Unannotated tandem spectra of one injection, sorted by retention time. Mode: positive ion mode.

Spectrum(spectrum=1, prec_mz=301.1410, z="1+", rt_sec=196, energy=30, peakList=[(301.1414, 100), (214.2068, 2)])

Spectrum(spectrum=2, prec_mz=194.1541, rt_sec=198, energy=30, peakList=[(194.1539, 100), (135.0440, 4), (98.0602, 2)])

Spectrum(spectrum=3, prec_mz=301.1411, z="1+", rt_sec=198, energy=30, peakList=[(301.1412, 100)])

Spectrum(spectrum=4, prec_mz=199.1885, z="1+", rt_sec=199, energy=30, peakList=[(199.1888, 100), (80.9479, 3), (74.0966, 2), (82.9448, 1)])

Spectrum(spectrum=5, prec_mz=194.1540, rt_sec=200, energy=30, peakList=[(194.1538, 100), (135.0440, 5), (98.0603, 1)])

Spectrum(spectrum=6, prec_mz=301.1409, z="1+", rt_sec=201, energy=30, peakList=[(301.1411, 100), (215.5774, 2)])

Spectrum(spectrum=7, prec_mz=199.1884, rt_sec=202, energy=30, peakList=[(199.1886, 100), (80.9479, 2), (74.0963, 2), (82.9447, 1), (100.0757, 1)])

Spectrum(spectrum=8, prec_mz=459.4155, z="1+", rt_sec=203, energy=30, peakList=[(219.0404, 100), (121.1013, 90), (95.0857, 82), (135.1157, 72), (109.1013, 69), (209.1904, 65), (120.1199, 57), (83.0857, 56), (80.9479, 54)])

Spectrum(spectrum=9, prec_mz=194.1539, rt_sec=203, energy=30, peakList=[(194.1538, 100), (135.0439, 5), (98.0602, 2), (104.0704, 1)])

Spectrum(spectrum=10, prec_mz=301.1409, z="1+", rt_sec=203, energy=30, peakList=[(301.1412, 100), (214.7926, 3)])

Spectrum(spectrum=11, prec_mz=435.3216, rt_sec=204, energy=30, peakList=[(149.0231, 100), (219.0431, 99), (179.4262, 56), (237.1017, 56), (130.5450, 50), (296.4543, 50), (131.3369, 49), (125.5942, 48)])

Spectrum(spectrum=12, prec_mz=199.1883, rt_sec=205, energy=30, peakList=[(199.1886, 100), (74.0964, 2), (80.9477, 1), (100.0754, 1)])

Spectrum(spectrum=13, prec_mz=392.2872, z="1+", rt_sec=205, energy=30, peakList=[(149.0233, 100), (150.0267, 50), (71.0856, 13), (167.0339, 11), (168.0370, 5)])

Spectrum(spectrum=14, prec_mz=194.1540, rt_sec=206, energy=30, peakList=[(194.1538, 100), (135.0439, 4), (98.0598, 1)])

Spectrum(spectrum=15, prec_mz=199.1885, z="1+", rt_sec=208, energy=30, peakList=[(199.1887, 100), (80.9479, 3), (74.0966, 2), (82.9448, 1), (83.0855, 1), (100.0754, 1)])

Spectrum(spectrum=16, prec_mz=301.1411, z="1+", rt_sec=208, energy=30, peakList=[(301.1413, 100), (218.1528, 2)])

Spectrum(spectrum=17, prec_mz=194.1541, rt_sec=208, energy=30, peakList=[(194.1538, 100), (135.0439, 4), (98.0599, 1)])

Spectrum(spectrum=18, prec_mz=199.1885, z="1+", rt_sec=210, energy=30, peakList=[(199.1886, 100), (80.9479, 3), (74.0965, 2), (82.9447, 1), (100.0755, 1)])

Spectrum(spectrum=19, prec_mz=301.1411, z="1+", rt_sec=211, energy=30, peakList=[(301.1413, 100)])

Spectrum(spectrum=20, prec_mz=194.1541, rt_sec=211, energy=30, peakList=[(194.1539, 100), (135.0440, 5), (98.0599, 1), (104.0707, 1)])

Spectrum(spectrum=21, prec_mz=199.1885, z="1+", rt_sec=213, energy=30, peakList=[(199.1886, 100), (74.0965, 2), (80.9480, 2), (82.9449, 1), (100.0758, 1)])

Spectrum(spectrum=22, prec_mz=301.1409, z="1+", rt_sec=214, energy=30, peakList=[(301.1412, 100), (217.2466, 1)])

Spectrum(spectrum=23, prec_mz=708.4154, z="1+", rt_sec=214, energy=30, peakList=[(88.1121, 100)])

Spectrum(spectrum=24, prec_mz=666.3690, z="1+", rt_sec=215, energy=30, peakList=[(621.3100, 100), (509.1847, 21), (565.2477, 11), (223.0518, 11), (433.1534, 10), (279.1139, 8), (453.1222, 7), (335.1771, 6), (271.2054, 5)])

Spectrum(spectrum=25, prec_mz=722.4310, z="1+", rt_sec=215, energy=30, peakList=[(102.1277, 100)])

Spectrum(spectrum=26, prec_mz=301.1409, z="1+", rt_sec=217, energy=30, peakList=[(301.1412, 100), (214.7990, 2)])

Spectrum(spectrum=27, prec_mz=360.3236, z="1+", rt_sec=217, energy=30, peakList=[(360.3235, 100), (90.0770, 1)])

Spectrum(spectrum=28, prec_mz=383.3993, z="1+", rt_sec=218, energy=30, peakList=[(218.1560, 100), (134.0524, 58), (75.9955, 50), (138.0524, 49), (103.9106, 48)])

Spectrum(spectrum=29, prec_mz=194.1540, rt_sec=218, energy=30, peakList=[(194.1538, 100), (135.0440, 4), (104.0705, 1), (98.0599, 1)])

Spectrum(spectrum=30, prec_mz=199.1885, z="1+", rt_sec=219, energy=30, peakList=[(199.1886, 100), (80.9478, 2), (74.0964, 2), (82.9449, 1)])

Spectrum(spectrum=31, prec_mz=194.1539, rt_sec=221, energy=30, peakList=[(194.1538, 100), (135.0440, 4), (98.0598, 1), (104.0703, 1)])

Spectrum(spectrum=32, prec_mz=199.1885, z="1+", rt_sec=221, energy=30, peakList=[(199.1886, 100), (80.9479, 3), (74.0965, 2), (82.9450, 1), (100.0754, 1), (83.0854, 1)])

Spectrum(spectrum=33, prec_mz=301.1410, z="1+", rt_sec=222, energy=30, peakList=[(301.1411, 100), (219.7658, 1)])

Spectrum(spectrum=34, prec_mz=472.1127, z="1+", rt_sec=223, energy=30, peakList=[(172.1154, 100), (116.0529, 80), (472.1085, 28), (173.1185, 7)])

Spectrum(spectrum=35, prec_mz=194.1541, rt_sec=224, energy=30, peakList=[(194.1539, 100), (135.0440, 4), (98.0603, 2)])

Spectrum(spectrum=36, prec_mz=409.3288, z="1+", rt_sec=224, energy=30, peakList=[(409.3288, 100), (220.2303, 2), (80.9478, 1), (83.9121, 1)])

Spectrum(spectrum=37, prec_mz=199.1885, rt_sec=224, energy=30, peakList=[(199.1886, 100), (80.9478, 2), (74.0965, 2), (82.9448, 1)])

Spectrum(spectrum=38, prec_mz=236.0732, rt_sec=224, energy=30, peakList=[(104.0706, 100), (219.0450, 44), (171.1195, 18), (133.1039, 16), (141.0005, 14), (219.0192, 6), (135.0834, 6)])

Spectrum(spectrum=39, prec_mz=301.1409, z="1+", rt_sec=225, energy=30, peakList=[(301.1411, 100)])

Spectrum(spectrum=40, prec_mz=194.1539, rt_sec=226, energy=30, peakList=[(194.1538, 100), (135.0439, 5), (98.0600, 1)])

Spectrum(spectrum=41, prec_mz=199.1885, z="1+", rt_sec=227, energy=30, peakList=[(199.1886, 100), (74.0963, 2), (80.9480, 2), (100.0755, 1), (82.9448, 1)])

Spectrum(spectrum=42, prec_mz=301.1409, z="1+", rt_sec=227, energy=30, peakList=[(301.1411, 100), (214.7904, 3)])

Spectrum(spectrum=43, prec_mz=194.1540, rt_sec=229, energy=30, peakList=[(194.1538, 100), (135.0440, 5), (98.0601, 2)])

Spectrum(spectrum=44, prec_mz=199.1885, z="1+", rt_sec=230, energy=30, peakList=[(199.1886, 100), (74.0964, 2), (80.9477, 1), (100.0756, 1), (82.9445, 1)])

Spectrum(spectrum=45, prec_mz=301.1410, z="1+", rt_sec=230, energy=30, peakList=[(301.1413, 100), (214.7785, 2)])

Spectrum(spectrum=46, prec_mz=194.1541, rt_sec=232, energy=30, peakList=[(194.1538, 100), (135.0439, 5), (98.0600, 1)])

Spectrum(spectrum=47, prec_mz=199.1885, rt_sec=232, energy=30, peakList=[(199.1886, 100), (74.0965, 2), (80.9477, 1), (82.9448, 1), (100.0756, 1)])

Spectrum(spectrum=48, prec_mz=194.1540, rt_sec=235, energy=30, peakList=[(194.1539, 100), (135.0440, 4), (98.0601, 1)])

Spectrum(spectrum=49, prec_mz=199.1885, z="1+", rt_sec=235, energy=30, peakList=[(199.1887, 100), (74.0966, 2), (80.9479, 1), (100.0755, 1)])

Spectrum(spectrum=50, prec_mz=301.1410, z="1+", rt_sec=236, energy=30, peakList=[(301.1412, 100), (214.7964, 2)])

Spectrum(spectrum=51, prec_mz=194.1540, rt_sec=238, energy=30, peakList=[(194.1539, 100), (135.0440, 5), (98.0599, 1)])

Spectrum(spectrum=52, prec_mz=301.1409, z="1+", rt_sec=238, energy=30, peakList=[(301.1412, 100), (214.2057, 2)])

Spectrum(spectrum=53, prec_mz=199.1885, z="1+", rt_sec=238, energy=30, peakList=[(199.1886, 100), (74.0965, 2), (80.9478, 1), (83.0855, 1), (82.9446, 1), (100.0757, 1)])

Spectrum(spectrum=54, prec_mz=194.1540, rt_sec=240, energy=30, peakList=[(194.1538, 100), (135.0441, 4), (98.0599, 1)])

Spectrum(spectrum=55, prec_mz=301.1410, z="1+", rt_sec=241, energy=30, peakList=[(301.1412, 100), (217.9440, 1)])

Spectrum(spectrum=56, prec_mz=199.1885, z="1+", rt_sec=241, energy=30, peakList=[(199.1886, 100), (74.0964, 2), (80.9479, 1), (100.0756, 1)])

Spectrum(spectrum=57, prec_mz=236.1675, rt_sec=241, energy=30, peakList=[(104.0706, 100), (236.1673, 45), (219.0466, 45), (171.1201, 23), (133.1041, 12), (135.0832, 9), (141.0000, 9), (219.0219, 5), (105.0724, 5)])

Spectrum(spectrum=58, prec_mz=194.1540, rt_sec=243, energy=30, peakList=[(194.1539, 100), (135.0440, 5), (98.0600, 2), (104.0707, 1), (129.0727, 1)])

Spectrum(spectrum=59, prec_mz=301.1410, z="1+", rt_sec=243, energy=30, peakList=[(301.1416, 100), (106.0647, 1)])

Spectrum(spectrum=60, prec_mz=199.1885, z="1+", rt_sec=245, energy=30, peakList=[(199.1886, 100), (74.0964, 2), (100.0756, 1)])

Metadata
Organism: Homo sapiens
Mass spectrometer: Thermo Q Exactive HF hybrid Orbitrap
Mass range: lowmz
Time: 12 days
Material: iPSC-derived cardiomyocytes
Treatment: fatty acid supplementation
Genotype: HADHA mutant
Method: reversed phase C18, positive mode
Study: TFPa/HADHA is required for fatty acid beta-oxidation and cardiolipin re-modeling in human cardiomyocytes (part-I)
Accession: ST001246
